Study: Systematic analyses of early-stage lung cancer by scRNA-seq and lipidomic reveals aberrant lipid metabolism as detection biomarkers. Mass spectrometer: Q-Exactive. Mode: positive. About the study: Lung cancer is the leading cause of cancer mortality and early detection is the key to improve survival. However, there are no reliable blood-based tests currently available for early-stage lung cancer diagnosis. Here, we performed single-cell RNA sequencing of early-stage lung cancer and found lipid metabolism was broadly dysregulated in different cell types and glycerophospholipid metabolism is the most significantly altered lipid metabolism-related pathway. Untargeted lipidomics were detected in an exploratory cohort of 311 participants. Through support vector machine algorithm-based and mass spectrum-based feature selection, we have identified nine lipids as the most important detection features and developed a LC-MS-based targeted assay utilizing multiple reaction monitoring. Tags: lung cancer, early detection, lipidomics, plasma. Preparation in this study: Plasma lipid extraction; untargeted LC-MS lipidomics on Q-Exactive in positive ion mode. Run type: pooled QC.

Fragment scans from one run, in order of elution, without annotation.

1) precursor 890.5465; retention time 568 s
184.074 999
86.097 199
890.547 126
125.000 109
185.077 29

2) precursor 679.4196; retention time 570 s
679.422 999
59.061 289
362.184 75
91.932 72
146.040 59

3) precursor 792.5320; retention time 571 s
184.074 999
86.097 200
125.001 179
792.528 161
91.932 40
59.061 33
223.787 24
324.794 22
255.730 22
520.589 22
619.171 21

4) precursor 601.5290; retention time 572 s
601.531 999
88.113 321
59.061 124
91.928 63
91.933 57

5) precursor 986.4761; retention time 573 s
184.074 999
86.097 235
125.000 154
986.487 114
185.078 57
91.929 35

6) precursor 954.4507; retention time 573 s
184.074 999
86.097 304
91.929 181
125.000 164
954.460 160
198.090 51
185.078 50
612.864 30
153.012 21
109.003 20
80.948 20

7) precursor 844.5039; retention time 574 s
184.074 999
86.097 189
125.000 112
844.501 103
91.934 46
60.082 46
91.928 44
185.077 21

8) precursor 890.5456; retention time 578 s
184.074 999
86.097 175
890.546 138
125.000 109
185.077 24

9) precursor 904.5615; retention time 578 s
184.074 999
86.097 167
125.000 135
904.564 128
91.932 36

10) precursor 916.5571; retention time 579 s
184.074 999
86.097 235
469.331 204
125.000 97
916.555 94
470.333 54
91.929 26
185.078 25

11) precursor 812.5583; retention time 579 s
184.074 999
86.097 178
812.559 108
125.000 93
59.061 39
60.082 38
185.077 33

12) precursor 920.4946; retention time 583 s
184.074 999
86.097 186
125.000 115
185.077 60
91.933 21

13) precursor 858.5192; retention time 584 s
184.074 999
86.097 200
858.519 173
125.000 118
198.090 101
60.082 47
413.268 37
185.077 31
469.329 29
91.934 28
71.074 21

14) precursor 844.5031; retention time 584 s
184.074 999
86.097 188
125.000 101
844.503 87
91.931 80
185.077 41
59.061 22

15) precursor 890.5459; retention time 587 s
184.074 999
86.097 195
890.546 145
125.000 110
185.077 34

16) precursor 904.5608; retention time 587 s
184.074 999
86.097 180
904.568 126
125.000 114
91.931 49
185.077 26

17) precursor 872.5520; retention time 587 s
184.074 999
86.097 176
125.000 107
872.540 83
91.929 45

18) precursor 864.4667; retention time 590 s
184.074 999
86.097 275
125.000 124
864.469 98
185.078 89
60.082 46
91.931 24

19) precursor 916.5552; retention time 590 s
184.074 999
469.327 727
470.330 226
86.097 210
916.551 116
125.000 78
91.928 74
880.576 23
185.077 20

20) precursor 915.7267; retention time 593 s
469.367 999
469.323 580
184.074 466
470.373 165
470.329 142
86.097 100
125.000 42
91.928 21

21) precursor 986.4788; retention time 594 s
184.074 999
86.097 191
125.000 138
986.486 132
185.077 47
91.929 34
950.504 26

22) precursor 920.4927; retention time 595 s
184.074 999
86.097 214
125.000 133
920.501 78
185.077 49
91.931 46

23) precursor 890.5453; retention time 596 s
184.074 999
86.097 184
890.547 132
125.000 107
185.078 38

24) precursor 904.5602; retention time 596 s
184.074 999
86.097 216
904.559 127
91.932 122
125.000 117
185.077 25

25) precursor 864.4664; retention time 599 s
184.074 999
86.097 270
864.465 119
125.000 118
185.078 66
91.931 55
60.082 47

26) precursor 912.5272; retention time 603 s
184.074 999
86.097 397
912.529 328
657.508 259
146.982 149
125.000 123
853.458 55
658.506 42
91.931 35
643.488 33
826.781 33
580.043 32
304.994 31
185.076 30
71.050 25
192.961 24
105.110 24
83.011 23
84.938 23
69.036 22

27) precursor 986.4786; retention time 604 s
184.074 999
86.097 238
125.000 128
986.481 119
185.077 62
950.508 31

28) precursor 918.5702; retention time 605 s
184.074 999
86.097 230
125.000 113
918.576 67
91.930 53
185.077 45

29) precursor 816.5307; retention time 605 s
184.074 999
86.097 231
816.528 198
91.933 131
125.000 127
185.076 78
59.061 39
60.082 29
507.345 25
474.703 23
206.760 22
659.601 22

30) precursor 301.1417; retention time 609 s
301.142 999
106.066 57
164.921 39
91.932 36
102.092 34
64.908 7
61.923 7

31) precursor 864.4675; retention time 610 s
184.074 999
86.097 195
125.000 155
91.932 118
864.458 74
185.077 34
60.082 25
87.100 21

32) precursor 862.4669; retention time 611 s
184.074 999
86.097 208
91.931 119
125.000 108
862.468 71
60.082 49
804.550 21

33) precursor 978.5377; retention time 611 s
184.074 999
86.097 271
978.536 169
125.000 142
198.090 36
91.930 36
185.078 36
71.074 25
690.545 24
109.853 22
635.708 21
854.344 20

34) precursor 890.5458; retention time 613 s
184.074 999
86.097 192
890.544 138
125.000 110
185.078 33

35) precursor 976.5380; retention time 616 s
184.074 999
86.097 296
976.535 243
125.000 135
91.931 95
940.549 33
198.090 33
949.061 21
363.812 20
175.905 20

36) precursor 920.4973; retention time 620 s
184.074 999
86.097 188
125.000 124
920.485 64
185.078 59

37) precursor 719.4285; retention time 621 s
719.431 999
184.074 361
59.061 220
614.003 74
91.933 71
359.755 64
268.869 63
577.557 60
395.005 59
387.938 58
53.926 50

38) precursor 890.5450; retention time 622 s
184.074 999
86.097 185
890.547 120
125.000 117
185.077 29

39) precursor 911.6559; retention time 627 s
184.074 999
413.267 517
521.382 448
86.097 268
125.000 141
414.273 101
522.387 100
91.928 62
301.142 60
185.077 59
91.935 31
355.285 29
189.015 21

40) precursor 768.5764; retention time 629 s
88.113 999
184.074 195
91.932 156
86.097 33
59.061 26
702.830 20

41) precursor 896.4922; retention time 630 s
184.074 999
86.097 207
125.000 107
896.491 94
185.078 55

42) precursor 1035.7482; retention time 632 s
537.357 999
184.074 601
91.932 271
538.359 222
86.097 161
125.000 55
352.247 43
437.323 39
947.291 39
301.685 38
761.651 37
608.524 36
259.170 34
315.034 33
87.054 29

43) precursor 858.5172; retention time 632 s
184.074 999
86.097 230
283.020 218
91.931 212
858.517 137
125.000 120
723.534 51
540.477 39
336.901 25
166.112 23
104.107 23
458.032 23
162.056 23

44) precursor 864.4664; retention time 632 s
184.074 999
86.097 202
864.466 136
125.000 90
185.077 32
60.082 27

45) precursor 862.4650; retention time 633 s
184.074 999
86.097 229
125.000 128
91.931 127
862.467 92
60.082 32
185.077 31

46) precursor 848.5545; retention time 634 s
184.074 999
86.097 209
125.000 113
848.558 82
60.081 45
185.078 44

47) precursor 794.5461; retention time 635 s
184.074 999
86.097 245
794.547 194
125.000 122
91.932 58
60.082 40
185.077 33

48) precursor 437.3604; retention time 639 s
437.361 999
102.128 732
91.929 87
239.149 65
89.060 33
88.113 29
59.061 27
133.087 22
97.018 18
73.029 16
193.902 16

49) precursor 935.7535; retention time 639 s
184.074 999
521.383 919
86.097 213
125.000 158
522.386 145
355.285 112
91.934 60
91.928 59
377.265 52
327.254 51
127.112 49
185.078 40
155.144 39
349.234 39
656.885 34
705.163 34
234.095 34
595.517 33
645.635 32
104.108 32
81.071 31
106.043 30

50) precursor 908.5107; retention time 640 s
184.074 999
86.097 212
908.515 135
125.000 112
91.929 78
91.935 26
185.077 26

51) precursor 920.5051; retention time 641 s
184.074 999
86.097 176
125.000 125
920.506 103
91.934 46
185.077 25

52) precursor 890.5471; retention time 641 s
184.074 999
86.097 168
890.545 132
91.929 83
125.000 67
185.076 58
648.246 20

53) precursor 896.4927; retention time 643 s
184.074 999
86.097 231
125.000 138
896.496 106
185.078 64

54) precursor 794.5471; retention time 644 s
184.074 999
794.547 233
86.097 215
125.000 115
60.082 41
91.928 36
185.077 28
91.935 24

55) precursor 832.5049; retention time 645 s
184.074 999
86.097 181
185.077 131
125.000 127
60.082 46
87.100 23

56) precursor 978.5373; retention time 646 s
184.074 999
86.097 283
978.525 114
125.000 113
198.089 38
942.557 36
71.074 33
185.077 30
91.931 28
907.867 28
146.982 26
104.108 26
644.730 24
163.206 23
544.171 22
215.097 21

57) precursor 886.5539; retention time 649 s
184.074 999
91.931 260
86.097 199
125.000 114
886.542 51
828.503 48
185.077 45
354.949 26
95.086 26
529.314 24
147.844 24
71.092 24
133.981 22
67.055 21

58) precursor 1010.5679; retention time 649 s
184.074 999
86.097 255
125.000 134
185.077 69
71.074 21

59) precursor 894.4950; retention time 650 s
184.074 999
86.097 190
125.000 130
894.497 121
185.077 39
71.074 22

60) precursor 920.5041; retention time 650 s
184.074 999
86.097 241
125.000 140
920.493 76
185.077 71
146.982 21
